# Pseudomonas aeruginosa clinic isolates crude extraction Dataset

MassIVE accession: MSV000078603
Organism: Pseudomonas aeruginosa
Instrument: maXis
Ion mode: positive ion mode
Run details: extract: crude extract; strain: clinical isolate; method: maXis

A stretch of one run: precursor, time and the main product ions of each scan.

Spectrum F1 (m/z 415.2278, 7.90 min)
107.0060 (0.10)
137.1264 (0.09)
192.8324 (0.09)
231.0545 (0.10)
270.1053 (0.10)
288.1947 (0.10)
295.1874 (1.00)
299.0488 (0.09)
306.8495 (0.16)
313.1974 (0.67)
314.2026 (0.14)
331.2060 (0.58)
332.2115 (0.19)
333.7992 (0.10)
339.2070 (0.12)
349.2214 (0.13)
363.2542 (0.18)
413.3205 (0.12)

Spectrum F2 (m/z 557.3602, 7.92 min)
137.1287 (0.09)
188.1955 (0.05)
194.1245 (0.05)
242.1495 (0.12)
261.1582 (0.07)
270.1778 (0.13)
275.1860 (0.05)
306.9017 (0.05)
315.1210 (0.05)
413.2148 (0.11)
414.2131 (0.06)
453.2501 (0.08)
537.3372 (0.07)
539.3550 (1.00)
540.3521 (0.45)
541.3607 (0.12)
555.2887 (0.05)
555.3341 (0.11)

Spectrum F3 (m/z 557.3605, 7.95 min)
83.0395 (0.08)
144.0167 (0.08)
199.1646 (0.10)
242.1524 (0.10)
260.1570 (0.09)
284.1516 (0.12)
288.1823 (0.10)
296.1913 (0.09)
335.0723 (0.09)
411.1899 (0.09)
413.2210 (0.13)
441.2373 (0.10)
537.3318 (0.13)
539.3516 (1.00)
540.3553 (0.46)
541.3586 (0.10)
542.3407 (0.08)
555.3363 (0.09)

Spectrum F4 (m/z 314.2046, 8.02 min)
115.1136 (0.14)
146.0581 (0.22)
147.0632 (0.14)
174.0520 (0.16)
175.0596 (1.00)
176.0653 (0.19)
186.0516 (0.18)
188.0644 (0.45)
189.0727 (0.35)
202.0836 (0.18)
206.9072 (0.13)
212.1067 (0.13)
216.0929 (0.19)
260.8979 (0.12)
273.8875 (0.13)
276.8978 (0.12)
278.9870 (0.12)
314.2036 (0.66)

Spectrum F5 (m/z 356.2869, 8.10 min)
108.9602 (0.03)
130.0690 (0.04)
137.0775 (0.03)
159.0619 (0.06)
206.0584 (0.03)
233.9022 (0.03)
248.1424 (0.04)
253.9157 (0.03)
272.8483 (0.03)
274.3123 (0.03)
292.9176 (0.03)
296.8832 (0.04)
311.8978 (0.03)
321.2049 (0.03)
348.8910 (0.04)
354.0406 (0.03)
354.2578 (0.05)
356.2864 (1.00)

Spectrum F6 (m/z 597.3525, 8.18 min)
207.0646 (0.35)
211.0553 (0.26)
229.0575 (0.29)
270.1706 (0.25)
328.3344 (0.19)
329.0827 (0.33)
399.1862 (0.50)
409.4010 (0.24)
411.1963 (0.24)
427.1912 (0.26)
437.2132 (0.25)
438.2059 (0.25)
455.2219 (0.32)
579.3444 (1.00)
580.3464 (0.52)
582.3579 (0.22)
595.3666 (0.19)
597.3552 (0.97)

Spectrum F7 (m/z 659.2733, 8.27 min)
126.1294 (0.10)
140.9185 (0.13)
154.9461 (0.12)
164.0869 (0.10)
199.1674 (0.11)
211.1518 (0.12)
366.9979 (0.11)
392.1719 (0.10)
423.0352 (0.11)
424.5175 (0.10)
429.3177 (0.11)
523.1025 (0.11)
551.3190 (0.11)
592.6655 (0.13)
594.9581 (0.12)
613.1037 (0.13)
619.3101 (0.13)
659.2718 (1.00)

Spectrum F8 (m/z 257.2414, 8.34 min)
93.9100 (0.07)
107.0893 (0.08)
116.9734 (0.08)
130.0588 (0.07)
131.0007 (0.08)
132.0797 (0.08)
147.0655 (0.19)
149.1605 (0.07)
150.0826 (0.09)
159.0658 (0.07)
174.8954 (0.07)
175.0563 (1.00)
176.0710 (0.10)
186.0518 (0.07)
186.0922 (0.07)
188.0618 (0.07)
189.0739 (0.12)
236.9388 (0.08)

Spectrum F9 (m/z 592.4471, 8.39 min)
281.1273 (0.07)
295.1874 (0.63)
296.1905 (0.19)
297.1927 (0.09)
313.1971 (1.00)
314.2052 (0.22)
322.0668 (0.09)
331.2083 (0.65)
332.2090 (0.15)
333.2060 (0.07)
337.0837 (0.07)
339.0653 (0.15)
340.0764 (0.07)
451.1843 (0.10)
452.1907 (0.09)
561.3430 (0.11)
577.3192 (0.07)
590.3593 (0.09)

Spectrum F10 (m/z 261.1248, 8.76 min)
54.9874 (0.11)
91.0599 (0.10)
92.9928 (0.10)
129.1699 (0.10)
130.9893 (0.09)
136.9820 (0.09)
140.9265 (0.10)
146.0555 (0.12)
147.0636 (0.28)
148.0741 (0.09)
171.0644 (0.10)
175.0592 (1.00)
176.0625 (0.38)
188.0657 (0.24)
189.0741 (0.18)
219.0777 (0.10)
219.1042 (0.11)
249.1194 (0.10)

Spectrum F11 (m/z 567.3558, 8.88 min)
186.0922 (0.12)
215.1942 (0.12)
226.9404 (0.28)
233.9570 (0.11)
240.1121 (0.13)
253.9474 (0.14)
273.1934 (0.15)
277.1693 (1.00)
278.1764 (0.19)
279.1819 (0.21)
280.2309 (0.12)
286.1739 (0.28)
287.1810 (0.17)
312.2246 (0.12)
327.1514 (0.47)
328.1535 (0.35)
330.1498 (0.11)
450.1419 (0.13)

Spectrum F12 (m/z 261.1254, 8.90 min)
49.0729 (0.12)
50.9081 (0.10)
84.8766 (0.10)
91.9923 (0.11)
119.0672 (0.12)
121.1008 (0.09)
146.0574 (0.15)
148.9468 (0.09)
172.0752 (0.09)
175.0589 (1.00)
176.0620 (0.21)
188.0648 (0.30)
188.9822 (0.10)
189.0739 (0.08)
213.8949 (0.09)
220.1743 (0.10)
233.1059 (0.09)
259.0858 (0.09)

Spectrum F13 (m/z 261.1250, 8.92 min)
86.8727 (0.12)
128.0556 (0.10)
133.0599 (0.11)
135.1144 (0.09)
146.0598 (0.10)
147.0635 (0.16)
149.0706 (0.09)
153.1686 (0.10)
158.0567 (0.10)
162.0549 (0.18)
175.0583 (1.00)
176.0648 (0.15)
187.0567 (0.13)
188.0658 (0.33)
200.9172 (0.11)
209.0443 (0.09)
241.8907 (0.09)
257.7653 (0.10)

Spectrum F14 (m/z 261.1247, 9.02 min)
93.0531 (0.06)
104.9043 (0.06)
112.9894 (0.05)
119.9261 (0.06)
135.0265 (0.06)
142.9993 (0.05)
146.0555 (0.07)
147.0610 (0.12)
157.0628 (0.07)
160.0672 (0.06)
172.0702 (0.09)
175.0576 (1.00)
187.0458 (0.05)
188.0629 (0.18)
189.0736 (0.13)
202.0352 (0.06)
202.0766 (0.05)
233.1089 (0.08)

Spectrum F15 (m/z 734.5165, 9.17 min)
97.0997 (0.13)
135.1121 (0.11)
155.1021 (0.12)
184.0644 (0.18)
186.1844 (0.16)
226.9481 (0.16)
263.2435 (0.14)
313.2680 (0.13)
327.2360 (0.12)
510.4018 (0.12)
568.7535 (0.12)
575.4922 (1.00)
576.4987 (0.52)
577.5056 (0.19)
578.4939 (0.23)
634.6046 (0.13)
701.4255 (0.11)
731.4393 (0.17)

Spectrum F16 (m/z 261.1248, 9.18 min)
48.9657 (0.11)
97.9620 (0.13)
110.9918 (0.14)
116.8400 (0.12)
134.0529 (0.11)
146.0528 (0.18)
147.0658 (0.26)
174.0036 (0.13)
175.0588 (1.00)
176.0653 (0.35)
177.0684 (0.14)
183.2137 (0.17)
188.0672 (0.37)
189.0699 (0.32)
202.0804 (0.11)
209.0356 (0.11)
233.9965 (0.12)
255.9578 (0.13)

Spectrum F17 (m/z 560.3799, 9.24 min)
173.0726 (0.83)
180.0692 (0.14)
183.1679 (0.32)
190.1182 (0.13)
191.1141 (0.13)
218.1131 (0.13)
220.9250 (0.15)
235.1084 (0.14)
236.1202 (0.29)
387.2401 (0.13)
448.2566 (0.36)
500.3604 (0.40)
501.3556 (0.18)
503.3235 (0.20)
557.4376 (0.17)
558.2386 (0.13)
558.3578 (0.24)
560.3781 (1.00)

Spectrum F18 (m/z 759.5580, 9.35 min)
263.9460 (0.09)
305.0820 (0.09)
336.9829 (0.10)
369.2801 (0.11)
391.2701 (1.00)
392.2800 (0.27)
393.2819 (0.27)
414.2534 (0.15)
421.8905 (0.08)
422.3482 (0.09)
470.2853 (0.08)
488.7390 (0.08)
504.1032 (0.08)
538.7997 (0.09)
610.7567 (0.08)
756.4805 (0.09)
756.8544 (0.09)
757.4510 (0.12)

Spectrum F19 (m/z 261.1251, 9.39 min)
59.9177 (0.10)
104.9491 (0.09)
117.0379 (0.09)
133.0484 (0.08)
134.9364 (0.09)
145.9999 (0.09)
146.0563 (0.10)
147.0638 (0.18)
158.0614 (0.11)
163.0516 (0.08)
172.0491 (0.10)
175.0576 (1.00)
176.0610 (0.10)
188.0672 (0.16)
189.0761 (0.09)
194.8985 (0.09)
196.7969 (0.09)
217.7666 (0.11)

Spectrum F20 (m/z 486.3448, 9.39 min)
123.0788 (0.05)
128.9462 (0.04)
133.0966 (0.04)
219.8999 (0.04)
244.0909 (0.06)
262.0972 (0.07)
280.8939 (0.05)
285.1603 (0.04)
314.1606 (0.04)
339.2762 (0.05)
373.7464 (0.05)
374.2220 (0.54)
375.2277 (0.13)
376.2286 (0.10)
388.0155 (0.05)
415.2615 (0.04)
444.3203 (0.04)
486.3443 (1.00)

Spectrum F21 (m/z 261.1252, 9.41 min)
92.9928 (0.10)
133.0484 (0.08)
142.0755 (0.08)
146.0551 (0.09)
148.0726 (0.08)
150.8902 (0.08)
175.0212 (0.11)
175.0584 (1.00)
176.0580 (0.28)
186.0488 (0.09)
188.0654 (0.17)
188.2255 (0.08)
189.0710 (0.08)
191.1815 (0.08)
200.0976 (0.08)
246.1087 (0.08)
247.1314 (0.12)
259.1563 (0.08)

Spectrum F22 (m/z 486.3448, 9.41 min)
148.1274 (0.06)
240.9172 (0.10)
244.0921 (0.13)
247.0376 (0.06)
260.1659 (0.06)
262.0962 (0.34)
263.1065 (0.17)
265.0524 (0.06)
280.8939 (0.07)
306.8495 (0.06)
320.9233 (0.08)
321.8896 (0.07)
363.2087 (0.06)
374.2217 (0.80)
375.2258 (0.14)
376.2308 (0.06)
483.3060 (0.08)
486.3433 (1.00)

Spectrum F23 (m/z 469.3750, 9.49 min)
129.9851 (0.13)
200.9566 (0.12)
226.9279 (0.13)
229.1085 (0.11)
254.2461 (0.13)
260.1563 (0.15)
282.2556 (0.12)
286.1891 (0.11)
316.9059 (0.10)
322.8718 (0.11)
326.8979 (0.11)
336.1619 (0.13)
336.9865 (0.11)
385.0826 (0.12)
392.8260 (0.11)
400.2486 (0.12)
427.4404 (0.11)
469.3762 (1.00)

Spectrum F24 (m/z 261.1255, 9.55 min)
67.8878 (0.10)
128.1592 (0.11)
131.0531 (0.11)
133.0439 (0.11)
146.0456 (0.12)
147.0630 (0.22)
159.0633 (0.10)
162.0549 (0.10)
173.0995 (0.11)
174.0875 (0.13)
175.0574 (1.00)
176.0585 (0.35)
187.0431 (0.09)
188.0657 (0.55)
200.1032 (0.10)
248.1228 (0.09)
252.9341 (0.14)
261.1245 (0.35)

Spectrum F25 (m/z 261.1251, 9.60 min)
79.0096 (0.09)
89.0910 (0.09)
105.0592 (0.08)
121.9186 (0.11)
130.0580 (0.08)
146.0587 (0.08)
147.0648 (0.09)
158.0564 (0.08)
162.0524 (0.09)
175.0578 (1.00)
176.0654 (0.30)
185.0818 (0.09)
186.0548 (0.08)
188.0689 (0.23)
231.0817 (0.08)
245.1156 (0.11)
246.1131 (0.09)
247.1185 (0.08)

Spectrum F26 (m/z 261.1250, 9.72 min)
71.8764 (0.07)
104.1316 (0.07)
123.0788 (0.07)
133.0484 (0.07)
137.0309 (0.07)
146.0560 (0.07)
147.0624 (0.12)
163.1506 (0.06)
174.0517 (0.07)
175.0580 (1.00)
176.0618 (0.19)
188.0659 (0.10)
189.0726 (0.10)
219.0983 (0.06)
245.1064 (0.07)
246.1053 (0.11)
248.1279 (0.06)
261.1254 (0.11)

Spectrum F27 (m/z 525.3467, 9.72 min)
106.8712 (0.06)
115.9795 (0.05)
158.9630 (0.04)
164.8292 (0.05)
215.0484 (0.05)
235.2792 (0.05)
263.1863 (0.11)
268.1656 (0.05)
284.9588 (0.05)
285.1423 (1.00)
286.1451 (0.31)
287.1404 (0.06)
313.1721 (0.70)
314.1741 (0.13)
315.1638 (0.13)
316.1663 (0.09)
318.9807 (0.04)
525.3457 (0.39)

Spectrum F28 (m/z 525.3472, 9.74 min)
235.1566 (0.10)
236.1587 (0.07)
254.8516 (0.07)
260.1543 (0.08)
263.1915 (0.13)
270.1872 (0.07)
278.1272 (0.07)
285.1420 (1.00)
287.1385 (0.14)
312.1668 (0.07)
313.1718 (0.92)
314.1764 (0.24)
323.8590 (0.06)
420.8045 (0.10)
430.2166 (0.07)
485.3327 (0.07)
518.1828 (0.07)
525.3474 (0.29)

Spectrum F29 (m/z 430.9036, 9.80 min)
59.0250 (0.10)
69.9918 (0.10)
89.9133 (0.11)
90.9737 (0.11)
97.0997 (0.09)
105.9763 (0.10)
129.9828 (0.12)
140.9563 (0.10)
146.9195 (0.12)
158.9609 (1.00)
184.8921 (0.13)
185.8806 (0.10)
222.0850 (0.09)
226.9470 (0.12)
302.8799 (0.10)
322.8553 (0.12)
416.2876 (0.10)
429.3062 (0.10)

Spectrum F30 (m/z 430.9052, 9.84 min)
90.9716 (0.16)
149.1216 (0.17)
158.9609 (1.00)
164.9799 (0.15)
194.9984 (0.17)
199.1393 (0.13)
204.0333 (0.16)
225.1964 (0.13)
226.9441 (0.63)
295.1037 (0.14)
314.0937 (0.13)
318.2316 (0.13)
322.8691 (0.17)
411.3996 (0.15)
428.4321 (0.14)
429.2682 (0.14)
429.3238 (0.18)
429.3704 (0.13)

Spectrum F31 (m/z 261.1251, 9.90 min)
65.8822 (0.15)
88.0540 (0.11)
102.0414 (0.10)
104.1397 (0.12)
110.0968 (0.15)
133.0461 (0.11)
146.0538 (0.18)
147.0623 (0.21)
158.8276 (0.11)
161.0427 (0.13)
162.0448 (0.10)
174.0429 (0.12)
175.0580 (1.00)
176.0603 (0.23)
188.0655 (0.20)
200.0694 (0.14)
208.8085 (0.15)
247.1284 (0.11)

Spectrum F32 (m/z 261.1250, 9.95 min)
48.0348 (0.08)
117.9564 (0.08)
118.1336 (0.09)
130.0599 (0.09)
145.9639 (0.08)
146.0563 (0.16)
147.0660 (0.09)
151.0882 (0.09)
175.0592 (1.00)
175.0915 (0.09)
176.0607 (0.29)
187.0594 (0.10)
188.0665 (0.34)
189.0728 (0.12)
190.0775 (0.08)
245.1113 (0.08)
248.1223 (0.16)
261.1242 (0.22)

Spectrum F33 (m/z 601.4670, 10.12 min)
226.9475 (0.13)
262.1395 (0.09)
275.8827 (0.08)
286.1655 (0.09)
302.1707 (0.07)
303.2180 (0.11)
316.2264 (0.07)
319.2130 (0.32)
319.7734 (0.07)
320.2180 (0.16)
321.2330 (1.00)
322.2347 (0.08)
322.2752 (0.09)
324.2206 (0.07)
327.2233 (0.07)
330.2221 (0.07)
507.7898 (0.07)
508.1216 (0.09)

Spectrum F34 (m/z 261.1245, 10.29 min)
64.8946 (0.12)
64.9603 (0.11)
97.8892 (0.10)
133.0484 (0.10)
146.0543 (0.13)
147.0618 (0.23)
156.0846 (0.11)
174.0954 (0.12)
175.0579 (1.00)
176.0623 (0.44)
184.0708 (0.11)
188.0699 (0.20)
189.0752 (0.11)
200.0976 (0.12)
201.1033 (0.12)
237.1869 (0.14)
245.1167 (0.12)
248.1223 (0.12)

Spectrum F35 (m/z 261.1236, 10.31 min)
91.9389 (0.09)
92.0591 (0.09)
105.0225 (0.09)
115.0538 (0.11)
138.1414 (0.11)
146.0530 (0.16)
147.0629 (0.08)
159.0616 (0.19)
169.0496 (0.09)
175.0587 (1.00)
176.0595 (0.36)
188.0784 (0.13)
200.1060 (0.09)
230.0789 (0.09)
232.1290 (0.09)
245.1249 (0.19)
247.1251 (0.08)
261.1236 (0.12)

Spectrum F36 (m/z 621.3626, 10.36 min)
226.9470 (0.06)
246.0382 (0.04)
263.1912 (0.12)
264.1994 (0.04)
313.1723 (1.00)
313.2341 (0.03)
314.1767 (0.25)
315.1716 (0.09)
350.1851 (0.03)
392.8508 (0.04)
396.3583 (0.03)
409.1636 (0.03)
553.3750 (0.97)
554.3769 (0.40)
555.3760 (0.13)
618.6371 (0.04)
619.3447 (0.08)
619.3977 (0.04)

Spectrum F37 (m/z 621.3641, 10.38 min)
111.9473 (0.05)
158.9593 (0.04)
209.9482 (0.04)
226.9422 (0.07)
248.1205 (0.04)
263.1937 (0.11)
290.8108 (0.04)
313.1725 (1.00)
314.1771 (0.10)
347.2656 (0.04)
474.7993 (0.04)
553.3770 (0.95)
553.5267 (0.05)
554.3777 (0.24)
555.3846 (0.11)
610.7764 (0.05)
619.3477 (0.07)
619.3757 (0.07)

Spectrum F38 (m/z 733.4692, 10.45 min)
170.0850 (0.17)
226.9467 (0.29)
239.0807 (0.16)
294.9295 (0.17)
297.0932 (0.25)
327.2132 (0.19)
385.6721 (0.17)
428.2345 (0.19)
430.8935 (0.21)
477.3295 (0.16)
573.2403 (0.19)
589.4961 (0.17)
591.5353 (0.23)
730.4869 (0.27)
730.6712 (0.26)
731.4991 (0.18)
731.5283 (0.19)
733.4700 (1.00)

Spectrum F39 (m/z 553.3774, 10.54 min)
168.8577 (0.04)
263.1920 (0.09)
264.1914 (0.06)
271.1687 (0.04)
275.1893 (0.04)
281.9383 (0.03)
296.2872 (0.04)
307.1701 (0.05)
313.1731 (1.00)
314.1786 (0.26)
315.1700 (0.06)
315.2192 (0.04)
316.1683 (0.03)
336.3041 (0.03)
529.4497 (0.03)
551.3465 (0.08)
551.6647 (0.04)
553.3777 (0.28)

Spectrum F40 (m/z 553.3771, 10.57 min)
143.8449 (0.05)
197.9789 (0.04)
226.9418 (0.03)
239.7393 (0.04)
263.1913 (0.06)
271.1425 (0.05)
287.1354 (0.03)
287.1826 (0.04)
295.9996 (0.03)
313.1725 (1.00)
314.1725 (0.22)
315.1691 (0.05)
315.8834 (0.04)
357.1463 (0.04)
511.4179 (0.04)
551.3384 (0.05)
551.5012 (0.04)
553.3763 (0.22)

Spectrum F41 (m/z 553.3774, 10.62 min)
145.9615 (0.10)
200.9172 (0.08)
226.9481 (0.13)
258.1518 (0.07)
259.0538 (0.08)
263.1892 (0.11)
281.7480 (0.09)
282.2724 (0.09)
313.1343 (0.08)
313.1722 (1.00)
313.2306 (0.08)
314.1754 (0.33)
315.1667 (0.08)
319.2117 (0.07)
470.3155 (0.09)
550.4507 (0.10)
551.3453 (0.20)
553.3752 (0.25)

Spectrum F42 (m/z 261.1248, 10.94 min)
52.9635 (0.12)
82.0582 (0.13)
121.9099 (0.14)
146.0576 (0.14)
147.0618 (0.12)
148.0741 (0.11)
159.0683 (0.11)
162.0460 (0.13)
175.0589 (1.00)
177.0637 (0.13)
187.0504 (0.11)
188.0633 (0.23)
233.0634 (0.13)
234.1213 (0.14)
246.1107 (0.13)
248.1245 (0.33)
259.1243 (0.13)
261.1212 (0.49)

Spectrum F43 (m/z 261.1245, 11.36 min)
113.1163 (0.25)
120.8645 (0.19)
146.0512 (0.24)
147.0625 (0.39)
159.0614 (0.22)
168.1321 (0.21)
174.0981 (0.21)
175.0589 (1.00)
176.0586 (0.23)
176.0641 (0.26)
177.0737 (0.20)
188.0678 (0.37)
189.0680 (0.21)
190.0830 (0.23)
245.1136 (0.28)
246.1115 (0.29)
248.1273 (0.41)
258.1263 (0.21)

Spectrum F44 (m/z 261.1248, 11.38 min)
116.0073 (0.14)
125.8638 (0.12)
133.0462 (0.13)
146.0552 (0.11)
147.0655 (0.13)
174.0561 (0.12)
175.0591 (1.00)
175.1600 (0.11)
176.0599 (0.15)
185.1248 (0.11)
188.0637 (0.22)
189.0768 (0.23)
218.0955 (0.11)
245.1085 (0.11)
246.1197 (0.14)
247.1169 (0.23)
259.2108 (0.19)
261.1258 (0.42)

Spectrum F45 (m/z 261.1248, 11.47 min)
118.0666 (0.27)
133.0462 (0.19)
133.0829 (0.20)
146.0552 (0.23)
168.0599 (0.20)
172.0700 (0.21)
173.0472 (0.29)
175.0586 (0.99)
176.0608 (0.30)
188.0638 (0.24)
190.0798 (0.22)
229.1356 (0.20)
233.0968 (0.21)
245.0813 (0.20)
245.1142 (0.38)
246.1208 (0.42)
246.1537 (0.22)
261.1249 (1.00)

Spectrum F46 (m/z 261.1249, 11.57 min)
106.1363 (0.13)
107.0708 (0.15)
110.0884 (0.13)
130.0634 (0.15)
134.0967 (0.16)
147.0617 (0.28)
152.9815 (0.16)
159.0633 (0.16)
162.0499 (0.19)
172.0726 (0.13)
175.0581 (1.00)
176.0643 (0.20)
188.0643 (0.47)
232.0995 (0.13)
245.1093 (0.16)
247.1376 (0.19)
248.1237 (0.14)
261.1221 (0.20)

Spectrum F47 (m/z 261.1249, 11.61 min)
46.0716 (0.13)
69.8804 (0.14)
119.0889 (0.12)
147.0563 (0.21)
159.0834 (0.16)
162.0499 (0.15)
165.8446 (0.12)
174.0246 (0.11)
174.0508 (0.12)
175.0579 (1.00)
187.0521 (0.11)
188.0677 (0.25)
204.8382 (0.16)
230.2087 (0.14)
245.1119 (0.12)
248.1192 (0.20)
249.0864 (0.12)
261.1225 (0.42)

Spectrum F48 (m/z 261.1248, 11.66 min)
76.0707 (0.14)
90.0945 (0.15)
93.0638 (0.14)
103.9977 (0.14)
115.1306 (0.18)
121.1512 (0.14)
132.8260 (0.14)
147.0545 (0.16)
159.8394 (0.13)
175.0591 (1.00)
176.0641 (0.34)
184.1059 (0.16)
188.0624 (0.14)
217.1566 (0.14)
232.0927 (0.15)
246.1120 (0.20)
248.1221 (0.24)
261.1221 (0.49)

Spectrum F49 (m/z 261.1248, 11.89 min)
107.0317 (0.17)
107.0687 (0.15)
128.9959 (0.12)
130.0644 (0.10)
146.0516 (0.12)
160.0960 (0.15)
175.0576 (1.00)
176.0617 (0.27)
188.0648 (0.24)
200.8101 (0.12)
202.0805 (0.14)
203.0826 (0.12)
232.0866 (0.12)
241.9371 (0.11)
245.1019 (0.12)
246.0991 (0.10)
248.1228 (0.13)
261.1244 (0.17)

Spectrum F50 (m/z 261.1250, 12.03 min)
81.0827 (0.13)
95.9156 (0.12)
115.1541 (0.14)
128.1322 (0.16)
145.0162 (0.13)
146.0552 (0.13)
157.0852 (0.13)
174.0849 (0.12)
175.0582 (1.00)
176.0601 (0.17)
186.0515 (0.14)
188.0740 (0.15)
201.8741 (0.11)
220.1123 (0.14)
230.7673 (0.13)
248.1393 (0.14)
258.1582 (0.12)
261.1261 (0.51)

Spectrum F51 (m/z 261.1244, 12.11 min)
93.0484 (0.12)
104.0463 (0.11)
134.0598 (0.19)
134.0921 (0.11)
146.0563 (0.10)
173.0734 (0.10)
175.0581 (1.00)
176.0604 (0.16)
188.0647 (0.30)
204.1413 (0.11)
222.9811 (0.10)
226.2423 (0.10)
230.0729 (0.11)
234.1000 (0.10)
245.1156 (0.18)
247.1378 (0.10)
248.1270 (0.13)
259.2171 (0.11)

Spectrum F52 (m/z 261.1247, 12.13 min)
116.8873 (0.10)
133.8734 (0.11)
147.0657 (0.14)
163.0541 (0.11)
175.0576 (1.00)
176.0602 (0.46)
186.0488 (0.10)
187.0513 (0.11)
188.0616 (0.30)
189.0667 (0.11)
190.0803 (0.12)
209.9050 (0.13)
235.1176 (0.12)
245.1010 (0.11)
245.1375 (0.10)
246.1165 (0.12)
248.0923 (0.13)
261.1224 (0.39)

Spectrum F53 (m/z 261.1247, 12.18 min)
50.0179 (0.14)
76.9912 (0.15)
113.1438 (0.15)
144.0788 (0.16)
147.0668 (0.15)
151.8446 (0.15)
160.1042 (0.17)
162.9474 (0.15)
175.0571 (1.00)
182.1061 (0.15)
188.0708 (0.31)
189.0723 (0.20)
202.0833 (0.18)
217.1243 (0.17)
248.1375 (0.20)
249.1052 (0.16)
249.1304 (0.16)
261.1253 (0.77)

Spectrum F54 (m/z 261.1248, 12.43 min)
62.0315 (0.16)
124.9928 (0.17)
130.9574 (0.16)
132.9773 (0.17)
133.0462 (0.16)
133.0783 (0.17)
147.0660 (0.31)
167.1021 (0.18)
175.0205 (0.22)
175.0572 (1.00)
176.0622 (0.25)
201.0723 (0.18)
235.1237 (0.16)
244.1263 (0.20)
245.1109 (0.22)
247.1187 (0.16)
248.1393 (0.16)
261.1216 (0.34)

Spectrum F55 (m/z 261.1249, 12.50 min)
62.9719 (0.13)
117.8635 (0.12)
119.8934 (0.11)
119.9936 (0.16)
147.0619 (0.20)
148.0645 (0.13)
156.0672 (0.12)
175.0590 (1.00)
177.0631 (0.16)
188.0626 (0.16)
189.0737 (0.18)
232.1064 (0.12)
245.0970 (0.12)
246.1006 (0.13)
246.1225 (0.12)
247.1345 (0.15)
248.1142 (0.12)
259.1179 (0.11)

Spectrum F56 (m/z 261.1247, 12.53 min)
88.8621 (0.22)
105.9295 (0.23)
127.0403 (0.20)
146.0528 (0.33)
159.0683 (0.24)
160.9276 (0.28)
175.0574 (1.00)
176.0607 (0.33)
188.0665 (0.37)
188.0946 (0.22)
189.0650 (0.37)
190.9588 (0.21)
233.0968 (0.20)
236.7337 (0.20)
240.7598 (0.22)
243.9585 (0.25)
244.1077 (0.20)
248.1267 (0.25)

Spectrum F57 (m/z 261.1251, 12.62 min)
55.9875 (0.18)
143.0207 (0.13)
147.0624 (0.14)
158.0600 (0.20)
161.0387 (0.14)
163.0490 (0.15)
175.0599 (1.00)
176.0621 (0.31)
177.0683 (0.13)
194.0386 (0.13)
200.1060 (0.14)
202.8474 (0.15)
207.1849 (0.14)
234.9072 (0.14)
245.0782 (0.14)
245.1113 (0.39)
248.1191 (0.14)
261.1256 (0.19)

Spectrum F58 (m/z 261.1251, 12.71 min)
122.0944 (0.11)
125.1062 (0.14)
130.0621 (0.12)
131.0667 (0.14)
134.0575 (0.14)
147.0569 (0.13)
160.1237 (0.13)
175.0570 (1.00)
176.0644 (0.23)
187.1002 (0.12)
188.0713 (0.13)
188.1655 (0.18)
189.0632 (0.23)
245.1160 (0.13)
246.1074 (0.15)
247.1281 (0.12)
248.1272 (0.12)
261.1261 (0.54)

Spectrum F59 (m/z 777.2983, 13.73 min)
167.0815 (0.10)
369.0393 (0.14)
419.8136 (0.12)
421.0320 (1.00)
422.0296 (0.42)
423.0271 (0.26)
424.0306 (0.13)
439.0394 (0.11)
440.0499 (0.13)
453.9522 (0.10)
459.0434 (0.10)
463.0798 (0.37)
464.0763 (0.13)
465.0717 (0.15)
486.0955 (0.12)
515.0750 (0.21)
547.0679 (0.12)
575.6431 (0.12)

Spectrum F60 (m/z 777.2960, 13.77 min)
345.0064 (0.09)
345.0163 (0.12)
370.0296 (0.11)
404.9974 (0.41)
405.9993 (0.09)
421.0322 (1.00)
422.0343 (0.61)
423.0312 (0.29)
424.0247 (0.10)
426.5116 (0.09)
432.3522 (0.10)
439.0418 (0.21)
458.0638 (0.13)
463.0790 (0.27)
464.0878 (0.21)
465.0594 (0.12)
516.0823 (0.13)
587.7608 (0.10)

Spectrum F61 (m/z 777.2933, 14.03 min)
153.0615 (0.12)
339.8589 (0.13)
346.0028 (0.15)
388.0586 (0.12)
405.0007 (0.20)
406.0078 (0.12)
421.0290 (1.00)
422.0335 (0.55)
423.0277 (0.24)
424.0322 (0.17)
439.0337 (0.13)
441.0337 (0.17)
463.0772 (0.49)
465.0724 (0.13)
471.2737 (0.12)
494.5518 (0.18)
515.0687 (0.32)
531.2728 (0.12)
